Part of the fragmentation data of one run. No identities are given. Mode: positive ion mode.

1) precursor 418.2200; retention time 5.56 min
119.086	100
120.089	69
121.092	19

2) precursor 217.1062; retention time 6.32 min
59.050	17
80.948	8
113.060	10
141.055	10
142.885	9
153.938	10
217.105	100

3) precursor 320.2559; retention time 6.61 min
80.948	8
96.069	7
262.915	8
274.852	13
320.257	100

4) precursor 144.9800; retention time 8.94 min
62.929	16
103.956	10
121.966	100
144.982	6

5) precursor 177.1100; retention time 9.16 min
88.911	40
95.061	78
134.071	68
135.066	52
135.092	81
136.051	57
136.087	100
137.084	46
137.095	52
150.103	55
153.938	73
161.855	44
170.963	47

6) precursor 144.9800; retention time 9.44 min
62.930	19
103.956	11
121.966	100
144.982	6

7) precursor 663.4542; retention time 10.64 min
57.070	31
67.964	5
70.042	6
111.043	6
122.886	6
242.083	7
327.078	38
383.139	59
439.204	81
495.266	100
496.271	11
516.182	7
551.330	39
574.833	7
607.387	10

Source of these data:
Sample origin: Homo sapiens
Mass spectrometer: Q Exactive
Preparation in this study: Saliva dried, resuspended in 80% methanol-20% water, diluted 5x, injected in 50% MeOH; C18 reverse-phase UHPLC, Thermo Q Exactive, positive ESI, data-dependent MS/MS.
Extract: 80% methanol
Time: 10:00 h
Material: saliva
Project: SEED - Saliva Dataset
